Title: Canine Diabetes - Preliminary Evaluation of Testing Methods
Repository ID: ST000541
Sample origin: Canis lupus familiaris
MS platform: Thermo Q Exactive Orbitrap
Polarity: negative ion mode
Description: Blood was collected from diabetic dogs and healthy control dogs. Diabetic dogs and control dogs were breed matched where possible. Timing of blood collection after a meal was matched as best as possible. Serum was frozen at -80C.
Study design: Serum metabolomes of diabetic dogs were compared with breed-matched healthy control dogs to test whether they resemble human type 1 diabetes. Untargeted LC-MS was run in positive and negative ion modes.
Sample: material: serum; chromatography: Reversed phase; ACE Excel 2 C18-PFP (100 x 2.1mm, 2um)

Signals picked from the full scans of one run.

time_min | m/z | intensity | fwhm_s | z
1.56 | 121.0407 | 1.1e5 | 3 | -
1.56 | 238.0488 | 9.7e4 | 3 | -
1.56 | 248.0772 | 8.2e4 | 3 | -
1.56 | 257.0417 | 8.0e4 | 3 | -
1.57 | 123.0564 | 4.7e5 | 3 | -
1.57 | 167.0461 | 3.4e5 | 3 | 1
1.57 | 89.0110 | 1.3e5 | 3 | -
1.57 | 235.0336 | 8.1e4 | 3 | -
1.57 | 139.0512 | 1.3e5 | 3 | -
1.58 | 288.0836 | 2.2e5 | 3 | 1
1.58 | 242.0782 | 2.4e5 | 4 | -
1.59 | 144.0778 | 8.3e4 | 3 | -
1.60 | 89.0751 | 1.2e5 | 3 | -
1.61 | 104.9536 | 8.9e4 | 32 | -
1.61 | 176.0021 | 2.0e5 | 3 | -
1.61 | 217.9763 | 1.2e5 | 3 | -
1.61 | 219.9920 | 5.3e5 | 3 | -
1.61 | 88.8990 | 1.1e5 | 3 | -
1.62 | 89.0107 | 1.8e5 | 2 | -
1.62 | 240.9965 | 7.4e4 | 4 | -
1.62 | 130.0226 | 1.9e5 | 4 | 1
1.62 | 197.0067 | 1.4e5 | 5 | -
1.62 | 85.0289 | 8.7e4 | 8 | -
1.62 | 89.0765 | 7.8e4 | 2 | -
1.63 | 195.8108 | 2.2e5 | 9 | -
1.63 | 197.8078 | 2.8e5 | 10 | -
1.63 | 257.8190 | 1.3e5 | 9 | -
1.63 | 255.8219 | 1.1e5 | 10 | -
1.66 | 92.0066 | 1.6e5 | 3 | -
1.66 | 116.0352 | 3.6e5 | 4 | 1
1.68 | 199.8050 | 1.3e5 | 9 | -
1.69 | 115.0036 | 1.2e5 | 12 | -
1.70 | 154.9187 | 1.2e5 | 32 | -
1.70 | 180.9124 | 1.1e5 | 26 | -
1.70 | 226.9178 | 2.1e5 | 28 | -
1.70 | 270.9073 | 1.6e5 | 24 | -
1.70 | 196.8848 | 9.9e4 | 28 | -
1.71 | 88.8989 | 1.3e5 | 3 | -
1.71 | 186.9295 | 9.8e4 | 28 | -
1.71 | 320.9143 | 1.1e5 | 24 | -
1.72 | 139.0071 | 1.6e5 | 12 | -
1.73 | 89.0751 | 1.4e5 | 1 | -
1.73 | 164.9474 | 4.6e5 | 29 | -
1.73 | 98.9556 | 3.9e5 | 24 | -
1.73 | 88.9011 | 1.0e5 | 1 | -
1.74 | 216.9092 | 3.8e5 | 17 | -
1.75 | 314.8971 | 2.7e5 | 26 | -
1.75 | 214.9502 | 1.3e5 | 21 | -
1.75 | 118.9420 | 3.8e5 | 27 | -
1.75 | 186.9553 | 1.1e5 | 23 | -
1.76 | 236.9320 | 7.3e4 | 21 | -
1.76 | 256.0937 | 2.1e5 | 4 | 1
1.77 | 100.9878 | 1.5e5 | 9 | -
1.77 | 206.0490 | 2.3e5 | 4 | -
1.77 | 172.0250 | 8.7e4 | 3 | -
1.78 | 196.0226 | 6.4e5 | 4 | -
1.78 | 194.9274 | 5.5e5 | 16 | -
1.78 | 247.9842 | 3.0e5 | 4 | 1
1.78 | 286.9699 | 2.4e5 | 3 | -
1.78 | 235.0082 | 1.6e5 | 3 | -
1.78 | 126.0197 | 1.3e5 | 4 | -
1.78 | 290.8738 | 1.0e5 | 4 | -
1.78 | 150.0170 | 9.4e4 | 4 | -
1.78 | 164.0119 | 8.2e4 | 4 | -
1.78 | 335.0492 | 5.2e5 | 2 | 1
1.78 | 166.0133 | 4.2e5 | 3 | -
1.78 | 278.9981 | 4.2e5 | 3 | 1
1.78 | 240.0124 | 4.0e5 | 4 | -
1.78 | 298.9167 | 3.2e5 | 35 | -
1.78 | 257.9931 | 2.1e5 | 4 | -
1.78 | 92.0066 | 1.8e5 | 7 | -
1.78 | 168.0178 | 1.6e5 | 3 | -
1.78 | 285.0111 | 1.4e5 | 3 | -
1.78 | 318.0451 | 1.3e5 | 3 | -
1.78 | 384.9588 | 9.4e4 | 3 | 1
1.78 | 345.9725 | 8.2e4 | 4 | -
1.78 | 226.0121 | 8.1e4 | 4 | -
1.78 | 296.9785 | 7.9e4 | 4 | -
1.78 | 98.9641 | 7.3e4 | 22 | -
1.79 | 279.0595 | 1.6e5 | 3 | 1
1.79 | 301.9828 | 1.3e5 | 4 | -
1.79 | 88.8989 | 1.2e5 | 1 | -
1.79 | 296.0633 | 7.8e4 | 3 | -
1.79 | 89.0749 | 1.6e5 | 1 | -
1.79 | 100.9878 | 1.5e5 | 1 | -
1.80 | 185.9938 | 1.8e5 | 4 | -
1.80 | 88.9010 | 1.0e5 | 1 | -
1.80 | 89.0766 | 1.0e5 | 3 | -
1.80 | 278.9799 | 1.2e5 | 34 | -
1.80 | 288.8766 | 1.2e5 | 5 | -
1.80 | 138.0196 | 8.8e4 | 3 | -
1.80 | 292.0785 | 4.1e5 | 3 | 1
1.80 | 238.0598 | 9.1e4 | 3 | -
1.81 | 176.0562 | 8.6e4 | 3 | -
1.81 | 300.0505 | 1.4e5 | 3 | 1
1.81 | 248.0886 | 7.5e4 | 3 | -
1.82 | 100.9878 | 1.5e5 | 2 | -
1.82 | 189.9814 | 9.1e4 | 12 | -
1.82 | 71.0132 | 2.1e5 | 4 | -
1.83 | 114.0560 | 2.0e5 | 4 | -
1.83 | 222.9355 | 1.6e5 | 43 | -
1.83 | 203.9970 | 1.3e5 | 4 | -
1.84 | 198.0770 | 2.0e5 | 4 | -
1.84 | 89.0750 | 1.1e5 | 3 | -
1.85 | 88.8990 | 1.1e5 | 2 | -
1.86 | 310.9688 | 1.1e5 | 3 | -
1.87 | 111.0086 | 1.8e5 | 5 | -
1.87 | 89.0107 | 1.8e5 | 3 | -
1.87 | 100.9878 | 1.5e5 | 7 | -
1.87 | 288.9869 | 1.1e5 | 4 | -
1.87 | 197.0396 | 2.9e5 | 4 | -
1.88 | 88.8992 | 1.0e5 | 1 | -
1.88 | 302.9968 | 1.8e5 | 4 | -
1.91 | 199.8049 | 9.0e4 | 10 | -
1.92 | 151.0070 | 3.6e5 | 3 | 1
1.94 | 137.0355 | 2.0e5 | 3 | 1
1.94 | 116.0352 | 1.2e5 | 4 | -
1.94 | 139.0512 | 9.3e4 | 3 | -
1.95 | 183.0409 | 1.2e5 | 3 | -
1.97 | 136.0282 | 1.2e5 | 3 | -
1.97 | 181.0366 | 5.9e5 | 3 | 1
1.97 | 171.0079 | 1.5e5 | 3 | -
1.97 | 271.0318 | 1.1e5 | 3 | -
1.97 | 173.0454 | 1.1e5 | 5 | -
1.97 | 203.0186 | 1.8e5 | 3 | -
1.97 | 137.0468 | 1.7e5 | 3 | -
1.98 | 221.0542 | 1.5e5 | 4 | 1
1.99 | 100.9878 | 1.8e5 | 3 | -
1.99 | 125.0215 | 9.9e4 | 4 | -
1.99 | 186.9924 | 1.2e5 | 4 | -
2.01 | 100.9879 | 1.4e5 | 3 | -
2.02 | 161.0091 | 4.8e5 | 4 | -
2.02 | 115.0036 | 1.3e5 | 5 | -
2.04 | 195.8109 | 1.4e5 | 5 | -
2.04 | 255.8220 | 1.2e5 | 17 | -
2.04 | 257.8190 | 1.1e5 | 16 | -
2.04 | 199.8049 | 8.1e4 | 5 | -
2.05 | 129.0194 | 2.7e5 | 4 | 1
2.05 | 197.8079 | 1.5e5 | 6 | -
2.06 | 141.0028 | 1.8e5 | 13 | 1
2.07 | 250.9841 | 1.1e5 | 13 | -
2.08 | 276.9875 | 1.4e5 | 4 | -
2.09 | 147.0299 | 3.9e5 | 4 | 1
2.09 | 215.0173 | 2.4e5 | 4 | 1
2.09 | 100.9879 | 1.4e5 | 3 | -
2.10 | 232.9977 | 4.4e5 | 4 | 1
2.10 | 229.0691 | 1.1e5 | 3 | 1
2.10 | 210.9722 | 7.6e4 | 10 | -
2.10 | 202.9642 | 1.2e5 | 3 | -
2.10 | 170.0070 | 1.1e5 | 12 | -
2.10 | 206.0490 | 1.0e5 | 5 | -
2.10 | 300.9852 | 8.1e4 | 4 | -
2.10 | 160.9986 | 1.1e5 | 4 | -
2.11 | 354.0599 | 1.5e5 | 3 | 1
2.11 | 396.1078 | 8.8e4 | 3 | 1
2.11 | 292.0704 | 3.6e5 | 3 | 1
2.11 | 392.0944 | 2.0e5 | 3 | 1
2.11 | 285.0726 | 1.2e5 | 3 | 1
2.11 | 330.0940 | 1.2e5 | 2 | -
2.11 | 375.0676 | 1.1e5 | 3 | 1
2.11 | 360.1408 | 9.3e4 | 2 | 1
2.11 | 374.0836 | 7.7e4 | 3 | 1
2.11 | 370.0864 | 8.6e4 | 3 | 1
2.12 | 183.9998 | 1.0e5 | 3 | -
2.13 | 100.9878 | 1.6e5 | 2 | -
2.13 | 205.0352 | 9.4e4 | 5 | 1
2.15 | 226.0832 | 1.3e5 | 2 | -
2.16 | 272.0886 | 4.2e5 | 2 | 1
2.16 | 146.9611 | 2.5e5 | 30 | -
2.16 | 262.0597 | 1.0e5 | 3 | -
2.16 | 216.0987 | 9.0e4 | 4 | -
2.17 | 100.9878 | 1.6e5 | 3 | -
2.17 | 188.0563 | 5.0e5 | 4 | -
2.17 | 278.0991 | 1.4e5 | 3 | 1
2.17 | 240.9277 | 1.1e5 | 28 | -
2.18 | 188.1039 | 2.8e5 | 4 | 1
2.18 | 89.0751 | 1.3e5 | 3 | -
2.18 | 158.0821 | 8.3e4 | 3 | -
2.18 | 88.9009 | 8.1e4 | 3 | -
2.19 | 133.0506 | 2.3e5 | 3 | -
2.19 | 222.0439 | 1.3e5 | 3 | -
2.19 | 147.0663 | 9.1e4 | 4 | -
2.19 | 198.0746 | 8.3e4 | 4 | -
2.19 | 170.8708 | 7.5e4 | 3 | -
2.19 | 222.9911 | 3.2e5 | 12 | -
2.19 | 276.0173 | 2.0e5 | 5 | 1
2.19 | 174.0771 | 1.7e5 | 4 | -
2.19 | 201.1244 | 7.7e4 | 4 | -
2.20 | 160.8420 | 6.4e5 | 20 | -
2.20 | 260.0449 | 2.3e5 | 4 | 1
2.20 | 198.0383 | 1.3e5 | 4 | -
2.20 | 129.0558 | 9.9e4 | 7 | -
2.20 | 100.9878 | 1.5e5 | 2 | -
2.20 | 88.0400 | 1.3e5 | 4 | -
2.21 | 164.8360 | 1.9e5 | 14 | -
2.21 | 88.8992 | 1.0e5 | 2 | -
2.21 | 89.0765 | 7.9e4 | 8 | -
2.22 | 152.0466 | 7.4e4 | 3 | -
2.22 | 218.9457 | 4.4e5 | 62 | -
2.22 | 162.8390 | 5.7e5 | 19 | 1
